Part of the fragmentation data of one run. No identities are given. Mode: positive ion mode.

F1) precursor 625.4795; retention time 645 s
MZ,norm. int.
625.4799,0.585
623.4641,0.075
623.0306,0.223
622.0291,1.000
565.4577,0.060
559.4673,0.050
558.0148,0.050
540.0033,0.156
527.4005,0.047
477.9852,0.066
475.9901,0.030
455.9824,0.034
393.9661,0.032
99.0124,0.034

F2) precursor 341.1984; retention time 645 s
MZ,norm. int.
341.1983,1.000
339.1846,0.238
280.2467,0.051
209.0598,0.111
149.1110,0.053

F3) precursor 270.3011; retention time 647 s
MZ,norm. int.
270.3016,1.000
254.2303,0.031
226.2352,0.194
186.2002,0.339
184.1872,0.065
182.0893,0.030
148.0642,0.037
131.0597,0.030
119.0558,0.033
109.0692,0.029
102.1008,0.030
93.0365,0.026
85.0666,0.026
79.0179,0.027

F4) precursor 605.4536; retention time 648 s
MZ,norm. int.
605.4533,1.000
603.4930,0.050
603.4178,0.014
602.5533,0.028
602.4850,0.020
543.4703,0.018
348.2767,0.007
339.1821,0.036
323.1777,0.007
322.1735,0.028
321.1689,0.122
303.1505,0.009
224.1076,0.018
135.0895,0.008

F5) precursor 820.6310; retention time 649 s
MZ,norm. int.
820.6318,1.000
818.6036,0.024
817.6100,0.023
760.5205,0.007
759.5300,0.014
754.5711,0.006
753.5566,0.009
496.3208,0.009
349.1504,0.010
104.0753,0.005

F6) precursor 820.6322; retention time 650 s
MZ,norm. int.
820.6302,1.000
818.6993,0.011
818.6136,0.032
817.6042,0.027
759.5317,0.012
754.5493,0.005
349.1570,0.008
184.0512,0.007
135.0882,0.005

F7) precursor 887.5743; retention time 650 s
MZ,norm. int.
887.5704,0.291
885.5609,0.101
870.5645,0.093
869.5591,0.135
820.6331,0.096
610.2736,0.193
609.2712,0.464
608.2606,0.149
593.2715,0.142
592.2638,0.405
591.2593,1.000
559.2361,0.075
549.2462,0.078
531.2362,0.112

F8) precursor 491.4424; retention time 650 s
MZ,norm. int.
489.4185,0.054
253.2007,0.189
249.1676,0.071
236.1924,0.199
235.1876,1.000
179.1209,0.139
166.1073,0.065
165.1037,0.295
151.0890,0.120
147.0927,0.064
133.0751,0.068
113.0666,0.096
109.0707,0.062
95.0533,0.056

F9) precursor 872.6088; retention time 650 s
MZ,norm. int.
872.6022,1.000
870.7233,0.024
870.5665,0.265
869.6474,0.033
869.5615,0.411
595.2804,0.041
594.2781,0.201
593.2734,0.500
592.2670,0.265
591.2590,0.252
534.2535,0.067
533.2514,0.169
132.0737,0.046
104.0774,0.116

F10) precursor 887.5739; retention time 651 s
MZ,norm. int.
887.5738,0.389
870.5644,0.098
869.5642,0.116
820.6333,0.100
610.2729,0.199
609.2708,0.472
608.2638,0.123
594.2807,0.055
593.2712,0.130
592.2627,0.472
591.2612,1.000
559.2302,0.075
549.2480,0.070
531.2371,0.132

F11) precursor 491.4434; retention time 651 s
MZ,norm. int.
253.1996,0.131
236.1943,0.148
235.1892,1.000
217.1796,0.049
179.1213,0.102
165.1041,0.296
151.0871,0.101
147.0912,0.049
113.0662,0.062
109.0354,0.055
95.0539,0.056
83.0498,0.054
81.0355,0.047
69.0336,0.047

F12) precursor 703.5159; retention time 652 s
MZ,norm. int.
703.5149,1.000
701.5297,0.044
700.5552,0.025
607.3887,0.015
592.3908,0.054
591.3884,0.161
565.4615,0.028
479.2586,0.031
444.3071,0.020
322.1504,0.015
304.1447,0.014
295.0999,0.011
190.1062,0.011
162.1163,0.011

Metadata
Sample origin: Sarcophyton glaucum
Instrument: maXis
Study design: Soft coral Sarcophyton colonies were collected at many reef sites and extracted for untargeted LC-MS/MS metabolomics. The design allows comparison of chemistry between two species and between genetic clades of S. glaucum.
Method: C18 reverse phase, ESI positive, maXis
Material: soft coral tissue, dried
Extract: dichloromethane-methanol (1:1)
Latitude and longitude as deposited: 7.54 N, 134.47 E
Genotype: clade D
Project: Sarcophyton coral samples from Palau
Keywords: coral
MassIVE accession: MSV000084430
